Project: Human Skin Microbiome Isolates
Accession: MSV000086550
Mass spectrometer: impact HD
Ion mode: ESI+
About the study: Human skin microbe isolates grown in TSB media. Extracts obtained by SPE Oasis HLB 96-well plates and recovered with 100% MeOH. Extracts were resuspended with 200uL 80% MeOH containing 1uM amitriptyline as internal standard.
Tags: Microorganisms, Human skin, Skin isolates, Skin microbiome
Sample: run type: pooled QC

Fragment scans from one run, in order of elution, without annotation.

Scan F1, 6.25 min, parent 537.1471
355.0600 (100), 284.9958 (89), 299.0485 (74), 223.0448 (65), 225.0245 (62), 356.0600 (40), 266.9833 (26), 285.9962 (25), 357.0572 (22), 300.0500 (21), 73.0090 (19), 281.0366 (16), 224.0456 (15), 371.0918 (15), 286.9936 (14), 303.0071 (13), 301.0478 (12), 226.0256 (11)

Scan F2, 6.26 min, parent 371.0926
284.9956 (100), 266.9838 (41), 299.0478 (35), 73.0088 (35), 285.9937 (26), 268.9641 (25), 283.0125 (17), 91.0235 (16), 286.9954 (13), 303.0054 (11), 167.0300 (10), 267.9860 (10), 265.0060 (10), 281.0342 (10), 300.0511 (9), 149.0197 (7), 150.9985 (7), 225.0251 (7)

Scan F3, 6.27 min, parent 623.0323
540.0034 (100), 623.0314 (89), 477.9847 (39), 558.0146 (32), 393.9637 (21), 475.9895 (20), 455.9834 (18), 415.9661 (14), 413.9701 (13), 331.9425 (12), 541.0068 (9), 351.9493 (8), 289.9302 (8), 457.9784 (5), 269.9220 (5), 333.9383 (5), 329.9469 (5), 353.9454 (5)

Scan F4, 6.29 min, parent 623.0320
540.0041 (100), 623.0314 (89), 477.9857 (37), 558.0152 (36), 393.9627 (26), 475.9892 (24), 455.9825 (19), 415.9667 (16), 413.9709 (16), 331.9431 (12), 351.9502 (9), 541.0084 (8), 457.9785 (7), 289.9297 (6), 269.9222 (5), 395.9589 (5), 329.9478 (5), 353.9460 (5)

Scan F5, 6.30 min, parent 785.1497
785.1483 (100), 194.9813 (6), 184.0509 (3), 360.0181 (2), 359.0182 (2), 417.0280 (2), 593.5682 (1), 783.1692 (1), 361.0151 (1), 420.9816 (1)

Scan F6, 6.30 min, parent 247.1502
124.0576 (100), 148.0598 (26), 154.0489 (18), 107.0271 (14), 120.0502 (13), 165.0881 (9), 125.0591 (9), 83.0229 (5), 98.0261 (4)

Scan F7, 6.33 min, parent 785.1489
785.1509 (100), 194.9819 (6), 184.0527 (5), 355.0618 (2), 420.9830 (2), 417.0304 (2), 782.5042 (2), 361.0175 (2), 359.0189 (2), 593.5487 (2), 594.5580 (2), 357.0516 (1)

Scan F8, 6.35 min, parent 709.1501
709.1504 (100), 299.2435 (12), 357.0563 (6), 355.0613 (4), 313.2627 (4), 299.0502 (4), 225.0250 (3), 356.0630 (3), 300.2477 (3), 361.0201 (2), 224.0479 (2), 301.0487 (2), 358.0542 (2), 300.0487 (2), 360.0163 (1), 431.0803 (1), 286.9902 (1), 223.0454 (1)

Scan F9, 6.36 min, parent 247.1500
124.0570 (100), 148.0600 (25), 154.0469 (22), 120.0497 (12), 107.0277 (11), 165.0906 (8), 83.0240 (7), 98.0264 (6), 70.0256 (5), 125.0607 (5), 149.0643 (5), 137.0435 (3)

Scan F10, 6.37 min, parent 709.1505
709.1503 (100), 299.2451 (7), 355.0590 (4), 356.0619 (3), 357.0584 (3), 313.2619 (3), 299.0489 (3), 223.0441 (3), 707.1815 (2), 224.0443 (2), 301.0502 (2), 225.0242 (2), 358.0612 (2), 300.2486 (2), 361.0180 (2), 431.0842 (2), 537.4847 (1), 300.0498 (1)

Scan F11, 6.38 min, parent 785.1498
785.1508 (100), 194.9806 (6), 184.0528 (2), 783.1707 (2), 359.0206 (2), 299.0570 (2), 357.0521 (2), 355.0546 (2), 360.0248 (2), 594.5553 (2), 358.0424 (1), 416.0335 (1), 344.9669 (1), 593.5537 (1), 196.9865 (1)

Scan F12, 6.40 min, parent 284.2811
284.2803 (100), 102.0591 (15), 88.0402 (7), 97.0680 (4), 116.0758 (4), 130.0955 (4), 83.0502 (3), 121.0736 (3), 100.0440 (3), 282.2079 (3), 86.0249 (2), 172.1469 (2), 107.0538 (2)

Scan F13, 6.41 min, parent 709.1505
709.1512 (100), 299.2459 (14), 357.0572 (7), 355.0620 (5), 300.2503 (5), 313.2611 (4), 223.0434 (4), 356.0589 (4), 537.4850 (3), 707.1876 (3), 381.2846 (3), 286.9928 (2), 705.5064 (2), 706.5182 (2), 284.9915 (2), 359.0180 (2), 301.0503 (2), 707.4613 (2)

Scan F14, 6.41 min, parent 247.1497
124.0575 (100), 148.0615 (39), 120.0511 (25), 165.0886 (14), 154.0473 (11), 125.0596 (7), 98.0280 (6), 189.0926 (4), 107.0287 (4)

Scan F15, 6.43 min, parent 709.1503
709.1514 (100), 299.2459 (51), 707.1670 (17), 537.4833 (16), 313.2642 (13), 300.2483 (8), 707.4616 (6), 538.4899 (6), 356.0589 (6), 357.0589 (5), 706.4963 (5), 465.2287 (5), 705.5114 (5), 314.2784 (5), 299.0428 (4), 535.4669 (4), 359.0229 (4), 361.0205 (4)

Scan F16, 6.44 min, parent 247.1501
124.0577 (100), 148.0598 (23), 120.0506 (13), 154.0495 (10), 107.0296 (9), 165.0888 (7), 98.0261 (6), 125.0578 (3), 189.0917 (3)

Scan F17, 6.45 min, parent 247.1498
124.0572 (100), 148.0611 (22), 165.0876 (17), 107.0287 (12), 120.0510 (10), 172.0875 (8), 125.0590 (8), 154.0489 (7), 103.0221 (6), 83.0232 (3)

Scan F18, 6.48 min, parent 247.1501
124.0575 (100), 148.0607 (26), 120.0509 (23), 154.0483 (12), 165.0892 (10), 107.0282 (9), 70.0260 (7), 103.0212 (4), 98.0229 (4), 83.0247 (4)

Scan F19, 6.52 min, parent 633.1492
633.1501 (100), 357.0586 (17), 355.0593 (9), 356.0616 (9), 223.0442 (8), 284.9971 (7), 299.0488 (7), 301.0479 (6), 286.9934 (6), 358.0587 (5), 361.0166 (5), 300.0501 (5), 225.0384 (4), 224.0456 (4), 285.9989 (4), 227.0233 (3), 373.0890 (3), 359.0176 (2)

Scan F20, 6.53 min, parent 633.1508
633.1492 (100), 357.0590 (20), 356.0618 (11), 355.0597 (10), 301.0460 (9), 299.0495 (9), 223.0444 (8), 225.0271 (7), 284.9957 (7), 286.9932 (6), 300.0493 (6), 358.0584 (6), 361.0163 (5), 224.0462 (5), 285.9964 (4), 373.0889 (4), 227.0228 (3), 226.0258 (3)

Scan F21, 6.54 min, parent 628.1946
355.0599 (100), 299.0485 (52), 223.0450 (50), 284.9956 (47), 356.0609 (43), 225.0246 (31), 359.0188 (22), 357.0587 (19), 371.0918 (17), 300.0497 (16), 281.0367 (14), 266.9834 (13), 285.9969 (12), 224.0459 (11), 360.0198 (10), 429.0824 (9), 341.0069 (8), 167.0306 (8)

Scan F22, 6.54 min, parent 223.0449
208.9914 (100), 207.0122 (71), 190.9794 (69), 209.9932 (15), 196.9558 (10), 169.0092 (9), 210.9909 (9), 214.9674 (8), 132.9850 (7), 150.9984 (7), 208.0127 (7), 191.9835 (6), 192.9792 (5), 162.9453 (5), 180.9588 (4), 188.9998 (3)

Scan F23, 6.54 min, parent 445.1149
359.0177 (100), 225.0239 (95), 167.0308 (49), 360.0182 (47), 149.0195 (46), 341.0059 (46), 73.0088 (42), 342.9916 (40), 361.0185 (31), 147.0390 (30), 324.9753 (29), 207.0149 (28), 226.0228 (27), 299.0469 (20), 342.0085 (15), 343.9870 (15), 284.9949 (15), 168.0317 (13)

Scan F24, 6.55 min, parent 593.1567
355.0588 (100), 284.9960 (82), 299.0495 (61), 239.0780 (46), 356.0606 (37), 266.9850 (26), 357.0571 (24), 310.2991 (23), 285.9959 (23), 149.0177 (20), 281.0364 (19), 167.0307 (19), 221.0653 (18), 418.9875 (14), 91.0222 (14), 73.0085 (13), 300.0519 (12), 301.0486 (11)

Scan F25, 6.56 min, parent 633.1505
633.1500 (100), 357.0580 (22), 355.0605 (11), 356.0610 (11), 223.0449 (10), 299.0498 (9), 301.0471 (8), 286.9936 (8), 284.9957 (7), 225.0276 (7), 358.0585 (6), 361.0176 (6), 300.0496 (6), 285.9963 (5), 224.0458 (5), 227.0220 (4), 359.0197 (3), 373.0899 (3)

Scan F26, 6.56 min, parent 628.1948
355.0601 (100), 299.0491 (53), 223.0448 (50), 284.9959 (45), 356.0608 (40), 225.0249 (33), 359.0189 (26), 357.0579 (21), 371.0921 (15), 300.0500 (15), 281.0369 (15), 266.9838 (14), 285.9968 (13), 224.0462 (13), 360.0199 (10), 301.0478 (9), 429.0816 (9), 341.0087 (8)

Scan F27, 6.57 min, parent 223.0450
208.9917 (100), 207.0122 (65), 190.9791 (63), 210.9896 (9), 169.0105 (9), 209.9924 (9), 208.0112 (9), 192.9763 (7), 191.9799 (6), 150.9974 (6), 196.9545 (5), 73.0081 (4), 194.9746 (3)

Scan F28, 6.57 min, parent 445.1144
359.0188 (100), 167.0316 (76), 225.0240 (74), 149.0188 (66), 360.0177 (41), 73.0089 (41), 341.0073 (38), 342.9866 (29), 147.0390 (28), 361.0177 (26), 324.9754 (23), 226.0267 (19), 207.0120 (14), 342.0077 (14), 343.9872 (13), 91.0219 (10), 227.0145 (10), 150.0183 (10)

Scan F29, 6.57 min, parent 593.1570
284.9955 (100), 355.0597 (87), 299.0488 (57), 239.0779 (43), 356.0609 (38), 285.9966 (25), 167.0311 (24), 266.9837 (23), 357.0568 (23), 221.0654 (21), 418.9904 (20), 73.0083 (19), 149.0187 (16), 281.0376 (15), 300.0495 (15), 344.9662 (13), 310.2998 (13), 400.9763 (12)

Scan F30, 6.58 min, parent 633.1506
633.1501 (100), 357.0585 (21), 355.0602 (11), 356.0612 (10), 223.0449 (10), 301.0468 (9), 299.0493 (9), 284.9960 (8), 286.9941 (8), 225.0394 (6), 358.0594 (6), 300.0504 (6), 361.0177 (5), 224.0461 (5), 285.9967 (4), 227.0222 (4), 373.0883 (4), 226.0257 (3)

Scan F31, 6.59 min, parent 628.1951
355.0600 (100), 299.0489 (54), 223.0450 (54), 284.9959 (45), 356.0609 (41), 225.0247 (32), 359.0192 (28), 357.0591 (21), 371.0923 (18), 281.0369 (16), 300.0500 (15), 285.9956 (14), 224.0456 (12), 266.9839 (12), 360.0196 (11), 73.0089 (9), 341.0080 (9), 429.0814 (8)

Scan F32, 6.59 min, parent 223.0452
208.9917 (100), 207.0122 (67), 190.9798 (65), 210.9897 (9), 209.9919 (8), 192.9758 (7), 169.0101 (6), 208.0142 (6), 150.9973 (6), 196.9546 (5), 191.9784 (5), 73.0086 (5), 214.9678 (4), 194.9752 (4), 132.9863 (3), 149.0193 (3)

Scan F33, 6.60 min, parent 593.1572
355.0601 (100), 284.9960 (93), 299.0488 (53), 239.0778 (49), 356.0609 (46), 285.9956 (32), 266.9836 (27), 149.0183 (27), 221.0654 (25), 167.0309 (24), 300.0493 (22), 357.0587 (22), 73.0088 (20), 418.9886 (18), 281.0358 (16), 310.2985 (15), 286.9954 (13), 344.9666 (13)

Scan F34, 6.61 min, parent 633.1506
633.1501 (100), 357.0584 (25), 355.0602 (15), 223.0449 (13), 356.0613 (12), 299.0493 (12), 301.0469 (11), 286.9940 (10), 284.9964 (10), 225.0286 (8), 300.0500 (8), 358.0593 (7), 361.0183 (7), 224.0460 (7), 285.9966 (6), 227.0218 (5), 73.0091 (4), 373.0892 (4)

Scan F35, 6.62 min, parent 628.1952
355.0603 (100), 223.0449 (56), 299.0489 (54), 284.9958 (48), 356.0611 (39), 225.0252 (31), 359.0193 (28), 357.0587 (21), 300.0489 (17), 281.0372 (15), 371.0922 (15), 266.9845 (13), 285.9963 (12), 224.0454 (12), 360.0193 (9), 73.0089 (8), 167.0313 (8), 301.0471 (8)

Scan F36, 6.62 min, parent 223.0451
208.9915 (100), 190.9795 (58), 207.0117 (56), 209.9908 (10), 169.0114 (9), 196.9553 (8), 191.9816 (7), 210.9875 (7), 73.0088 (5), 208.0109 (5), 189.0006 (5), 170.9895 (5), 162.9449 (4), 192.9757 (4), 214.9671 (3), 150.9967 (3)

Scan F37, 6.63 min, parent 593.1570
310.2998 (100), 284.9964 (95), 355.0607 (74), 239.0766 (57), 299.0523 (54), 167.0309 (34), 327.3238 (34), 149.0175 (33), 418.9871 (31), 311.3005 (30), 73.0080 (29), 356.0611 (27), 285.9973 (27), 300.0527 (23), 240.0782 (21), 303.0087 (21), 286.9965 (19), 266.9837 (18)

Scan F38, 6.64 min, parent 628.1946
355.0604 (100), 299.0496 (62), 284.9953 (51), 223.0449 (45), 225.0251 (40), 356.0611 (36), 359.0202 (36), 357.0595 (23), 281.0369 (18), 266.9843 (17), 300.0509 (17), 224.0443 (16), 360.0185 (12), 371.0908 (12), 285.9954 (11), 73.0081 (11), 341.0076 (10), 286.9947 (9)

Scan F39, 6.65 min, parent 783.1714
783.1692 (100), 357.0561 (11), 355.0597 (8), 223.0449 (8), 194.9808 (8), 356.0619 (6), 299.0457 (5), 300.0486 (4), 224.0438 (4), 225.0422 (4), 225.0255 (4), 184.0514 (3), 431.0815 (3), 430.0814 (3), 301.0457 (3), 359.0200 (3), 284.9975 (3), 360.0215 (3)

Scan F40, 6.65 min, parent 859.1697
859.1699 (100), 359.0201 (5), 361.0144 (4), 357.0473 (3), 299.0498 (2), 420.9895 (2), 417.0310 (2), 167.0298 (2), 355.0648 (2), 356.0671 (2), 358.0448 (2), 415.0266 (2), 565.5138 (2), 416.0279 (1), 223.0463 (1), 224.0461 (1), 197.1097 (1), 360.0165 (1)

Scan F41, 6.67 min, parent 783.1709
783.1697 (100), 355.0600 (10), 357.0586 (10), 223.0451 (7), 299.0495 (6), 356.0635 (6), 300.0507 (4), 431.0810 (4), 301.0468 (4), 225.0409 (4), 361.0196 (2), 194.9823 (2), 359.0186 (2), 281.0343 (2), 360.0213 (2), 429.0812 (2), 432.0801 (2), 226.0213 (2)

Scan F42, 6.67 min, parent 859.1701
859.1689 (100), 223.0435 (4), 359.0218 (3), 357.0503 (3), 416.0306 (3), 299.0464 (2), 355.0627 (2), 356.0620 (2), 360.0201 (2), 415.0319 (2), 361.0201 (2), 225.0199 (1), 301.0502 (1), 417.0313 (1), 286.9936 (1), 373.0899 (1), 345.9734 (1), 358.0443 (1)

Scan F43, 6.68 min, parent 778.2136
355.0598 (100), 223.0448 (56), 299.0500 (47), 359.0195 (35), 356.0609 (30), 429.0834 (25), 225.0270 (21), 281.0372 (16), 284.9952 (16), 430.0840 (15), 300.0484 (15), 224.0457 (13), 357.0583 (13), 371.0913 (12), 373.0774 (9), 167.0334 (9), 297.0717 (8), 301.0475 (8)

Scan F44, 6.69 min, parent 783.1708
783.1697 (100), 355.0606 (8), 357.0587 (8), 356.0600 (6), 223.0441 (6), 300.0503 (5), 299.0492 (5), 301.0464 (3), 225.0278 (3), 194.9810 (3), 224.0467 (3), 361.0173 (3), 431.0838 (3), 359.0201 (2), 430.0808 (2), 285.0002 (2), 286.9940 (2), 781.2050 (2)

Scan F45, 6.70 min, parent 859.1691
859.1687 (100), 355.0582 (4), 417.0283 (4), 359.0260 (4), 415.0279 (2), 301.0435 (2), 416.0265 (2), 360.0193 (2), 361.0178 (2), 491.0523 (2), 357.0478 (2), 356.0576 (2), 344.9645 (1), 149.0173 (1), 476.9983 (1), 371.0899 (1), 342.0088 (1), 167.0286 (1)

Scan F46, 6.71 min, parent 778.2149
355.0600 (100), 299.0497 (66), 223.0446 (48), 356.0623 (43), 359.0191 (34), 429.0809 (33), 357.0581 (30), 430.0835 (22), 225.0257 (18), 300.0483 (16), 284.9961 (14), 360.0174 (14), 281.0364 (12), 371.0941 (12), 373.0791 (10), 301.0482 (10), 224.0445 (9), 297.0683 (9)

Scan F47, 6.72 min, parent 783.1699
783.1696 (100), 355.0591 (12), 356.0597 (8), 357.0565 (7), 223.0452 (6), 299.0482 (5), 301.0487 (4), 781.2007 (3), 359.0182 (3), 225.0236 (3), 361.0166 (3), 300.0520 (3), 194.9817 (3), 431.0786 (3), 360.0160 (3), 224.0452 (2), 358.0591 (2), 284.9941 (2)

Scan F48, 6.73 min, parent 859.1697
859.1689 (100), 857.1879 (5), 355.0580 (4), 356.0616 (4), 299.0461 (4), 415.0291 (3), 361.0191 (3), 359.0260 (3), 360.0180 (3), 357.0542 (2), 223.0489 (2), 416.0301 (2), 358.0541 (2), 284.9940 (2), 565.5212 (2), 341.0071 (2), 282.9961 (1), 417.0283 (1)

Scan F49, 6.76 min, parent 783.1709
783.1697 (100), 194.9829 (9), 355.0612 (8), 357.0578 (6), 781.1993 (6), 299.0470 (6), 356.0624 (6), 184.0498 (5), 593.5556 (4), 431.0804 (4), 358.0617 (3), 359.0224 (3), 430.0794 (3), 360.0249 (3), 223.0447 (3), 373.0865 (3), 551.4999 (3), 285.9962 (2)

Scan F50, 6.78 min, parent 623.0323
540.0037 (100), 623.0316 (89), 477.9852 (38), 558.0157 (33), 475.9890 (25), 393.9634 (24), 455.9824 (21), 413.9705 (15), 415.9669 (13), 331.9425 (13), 541.0068 (10), 351.9501 (9), 289.9299 (8), 457.9783 (7), 353.9457 (5), 373.9565 (5), 395.9587 (4), 290.9138 (4)

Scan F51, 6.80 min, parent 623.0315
540.0038 (100), 623.0315 (84), 477.9847 (37), 558.0151 (32), 393.9637 (22), 475.9895 (21), 455.9828 (20), 413.9699 (15), 415.9661 (13), 331.9435 (12), 541.0065 (9), 351.9509 (8), 289.9309 (7), 457.9785 (7), 287.9345 (6), 373.9554 (5), 353.9459 (5), 291.9258 (4)

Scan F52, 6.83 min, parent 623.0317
540.0032 (100), 623.0316 (93), 477.9858 (39), 558.0148 (34), 393.9631 (26), 475.9901 (21), 455.9817 (20), 413.9703 (16), 415.9664 (13), 331.9429 (11), 541.0053 (11), 351.9496 (9), 289.9302 (7), 457.9787 (7), 353.9467 (5), 269.9218 (5), 373.9552 (5), 287.9339 (5)

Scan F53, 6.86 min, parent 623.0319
540.0040 (100), 623.0318 (94), 477.9850 (41), 558.0151 (37), 393.9626 (22), 475.9890 (21), 455.9826 (19), 413.9695 (16), 415.9655 (13), 331.9425 (11), 351.9503 (10), 541.0074 (8), 289.9297 (7), 457.9765 (6), 353.9471 (5), 290.9139 (5), 329.9476 (5), 395.9585 (4)

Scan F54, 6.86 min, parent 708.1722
708.1711 (100), 357.0580 (13), 356.0610 (9), 358.0574 (9), 301.0467 (8), 361.0168 (7), 355.0601 (6), 299.0488 (6), 223.0452 (6), 225.0411 (5), 300.0511 (5), 286.9934 (5), 360.0196 (4), 362.0170 (4), 359.0190 (4), 284.9956 (4), 431.0820 (4), 224.0448 (4)

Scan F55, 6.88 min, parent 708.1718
708.1716 (100), 357.0585 (14), 356.0612 (9), 358.0591 (8), 361.0165 (7), 355.0603 (6), 301.0469 (6), 223.0449 (5), 299.0498 (5), 360.0198 (5), 225.0404 (4), 362.0180 (4), 286.9938 (4), 300.0498 (4), 431.0817 (4), 224.0448 (3), 284.9957 (3), 285.9957 (3)

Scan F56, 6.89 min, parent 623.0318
540.0041 (100), 623.0314 (91), 477.9848 (37), 558.0156 (31), 475.9888 (23), 393.9628 (22), 455.9824 (17), 413.9699 (14), 415.9658 (14), 331.9430 (11), 541.0067 (8), 351.9503 (8), 289.9303 (7), 457.9789 (6), 287.9337 (5), 290.9142 (5), 373.9549 (5), 395.9594 (5)

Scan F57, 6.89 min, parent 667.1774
359.0189 (100), 360.0190 (35), 341.0073 (31), 225.0242 (28), 239.0777 (27), 355.0597 (26), 167.0313 (23), 361.0169 (21), 429.0826 (21), 149.0183 (19), 284.9962 (18), 299.0485 (16), 73.0091 (14), 221.0659 (12), 430.0829 (11), 356.0599 (10), 342.0071 (10), 147.0394 (8)

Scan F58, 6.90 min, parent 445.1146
359.0186 (100), 225.0247 (88), 149.0186 (76), 167.0309 (64), 360.0188 (45), 341.0059 (35), 73.0085 (33), 342.9900 (33), 147.0392 (31), 361.0154 (25), 324.9755 (23), 207.0132 (18), 226.0254 (17), 223.0435 (14), 168.0329 (12), 299.0470 (10), 150.0170 (10), 342.0076 (10)

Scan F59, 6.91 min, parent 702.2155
355.0600 (100), 299.0492 (53), 359.0192 (48), 223.0450 (45), 356.0608 (37), 284.9959 (36), 225.0248 (23), 371.0920 (22), 357.0587 (21), 429.0821 (21), 281.0368 (17), 341.0076 (16), 360.0195 (16), 300.0501 (15), 266.9846 (11), 361.0169 (11), 224.0459 (10), 149.0187 (10)

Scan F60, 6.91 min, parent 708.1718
708.1711 (100), 357.0580 (13), 358.0583 (8), 356.0612 (8), 301.0471 (6), 355.0601 (6), 361.0167 (6), 223.0448 (5), 299.0497 (5), 300.0500 (4), 225.0402 (4), 362.0164 (4), 284.9966 (4), 360.0208 (3), 286.9935 (3), 359.0193 (3), 285.9959 (3), 359.0567 (3)

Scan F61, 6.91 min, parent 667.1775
359.0190 (100), 360.0199 (33), 341.0075 (30), 225.0245 (30), 355.0599 (25), 239.0780 (23), 167.0311 (22), 149.0185 (20), 284.9966 (20), 361.0170 (19), 429.0817 (18), 299.0487 (17), 221.0661 (11), 73.0090 (11), 356.0604 (11), 342.0088 (9), 147.0389 (9), 430.0828 (8)

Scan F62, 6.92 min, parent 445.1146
359.0176 (100), 225.0250 (62), 149.0187 (59), 167.0314 (52), 360.0193 (39), 341.0075 (34), 73.0091 (27), 361.0161 (24), 147.0381 (20), 342.9879 (17), 324.9761 (15), 207.0128 (14), 226.0248 (12), 299.0479 (12), 342.0085 (12), 91.0231 (11), 325.9778 (11), 168.0335 (10)

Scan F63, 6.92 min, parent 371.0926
284.9962 (100), 266.9845 (45), 268.9660 (37), 299.0480 (35), 73.0092 (20), 285.9962 (20), 283.0155 (16), 167.0308 (15), 303.0083 (15), 286.9922 (13), 300.0486 (10), 281.0352 (10), 267.9828 (10), 149.0170 (9), 269.9660 (9), 225.0253 (9), 368.4173 (9), 250.9534 (8)

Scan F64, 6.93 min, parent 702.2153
355.0602 (100), 299.0492 (53), 359.0192 (48), 223.0451 (44), 356.0610 (36), 284.9964 (36), 371.0923 (21), 225.0250 (21), 357.0585 (20), 429.0819 (20), 281.0370 (17), 360.0199 (15), 341.0075 (15), 300.0500 (14), 361.0175 (10), 167.0311 (10), 266.9839 (10), 224.0457 (10)

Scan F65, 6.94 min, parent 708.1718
708.1713 (100), 357.0582 (14), 356.0607 (9), 358.0587 (8), 361.0172 (7), 301.0470 (6), 223.0449 (6), 299.0505 (6), 355.0602 (6), 300.0482 (5), 286.9941 (5), 225.0382 (4), 284.9961 (4), 224.0459 (3), 362.0172 (3), 360.0208 (3), 359.0198 (3), 359.0562 (3)

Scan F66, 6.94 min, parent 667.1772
359.0188 (100), 360.0192 (34), 341.0073 (34), 225.0242 (28), 239.0773 (28), 355.0601 (25), 284.9961 (22), 167.0317 (21), 361.0172 (20), 149.0184 (19), 299.0492 (18), 429.0827 (16), 221.0652 (11), 342.0085 (11), 73.0088 (11), 356.0598 (10), 430.0834 (9), 240.0789 (8)

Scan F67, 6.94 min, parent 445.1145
359.0186 (100), 225.0248 (81), 167.0311 (63), 149.0186 (56), 360.0193 (39), 341.0085 (36), 342.9904 (29), 147.0394 (28), 73.0079 (25), 361.0162 (24), 324.9743 (19), 342.0084 (17), 207.0136 (14), 343.9891 (14), 226.0252 (14), 168.0331 (13), 91.0237 (11), 150.0208 (11)

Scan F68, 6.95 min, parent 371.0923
284.9958 (100), 266.9825 (46), 299.0475 (33), 268.9673 (31), 73.0087 (28), 285.9952 (25), 286.9914 (16), 283.0184 (15), 281.0372 (15), 167.0304 (14), 300.0540 (13), 149.0186 (12), 269.9630 (12), 225.0262 (12), 355.0621 (11), 91.0235 (10), 303.0030 (9), 301.0467 (9)

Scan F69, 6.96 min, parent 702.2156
355.0603 (100), 299.0492 (56), 359.0192 (49), 223.0451 (46), 284.9961 (39), 356.0609 (37), 225.0248 (25), 357.0582 (20), 429.0826 (19), 371.0926 (18), 360.0199 (17), 281.0365 (16), 300.0497 (15), 341.0074 (15), 167.0311 (12), 361.0174 (11), 149.0188 (11), 266.9840 (11)

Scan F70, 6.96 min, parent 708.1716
708.1710 (100), 357.0579 (13), 356.0615 (9), 358.0581 (9), 355.0592 (7), 361.0173 (6), 299.0498 (6), 223.0456 (5), 300.0489 (5), 301.0470 (5), 225.0404 (4), 359.0172 (4), 284.9962 (4), 360.0192 (4), 362.0168 (4), 286.9937 (3), 224.0467 (3), 359.0579 (3)

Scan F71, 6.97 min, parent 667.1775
359.0188 (100), 360.0197 (35), 225.0244 (30), 341.0072 (30), 239.0781 (27), 355.0601 (27), 167.0305 (26), 284.9950 (25), 149.0180 (21), 429.0829 (20), 361.0167 (19), 299.0494 (18), 73.0089 (15), 221.0649 (14), 342.0073 (11), 356.0618 (10), 342.9869 (9), 418.9882 (9)

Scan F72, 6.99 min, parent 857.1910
857.1899 (100), 355.0608 (13), 357.0577 (11), 356.0604 (10), 299.0498 (8), 223.0449 (8), 300.0497 (5), 225.0296 (5), 359.0177 (4), 431.0792 (4), 361.0190 (4), 224.0473 (4), 358.0591 (4), 430.0834 (3), 301.0445 (3), 429.0819 (3), 284.9971 (2), 360.0181 (2)

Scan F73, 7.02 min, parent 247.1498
124.0574 (100), 148.0600 (25), 120.0509 (11), 107.0288 (7), 154.0490 (7), 165.0893 (5), 83.0233 (5), 125.0583 (4), 98.0265 (4)

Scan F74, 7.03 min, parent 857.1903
857.1902 (100), 355.0605 (14), 357.0576 (11), 356.0611 (9), 223.0444 (9), 299.0494 (7), 300.0493 (4), 431.0833 (4), 225.0277 (4), 430.0853 (3), 224.0455 (3), 361.0172 (3), 359.0188 (3), 301.0468 (3), 360.0190 (3), 371.0945 (2), 372.0955 (2), 429.0815 (2)
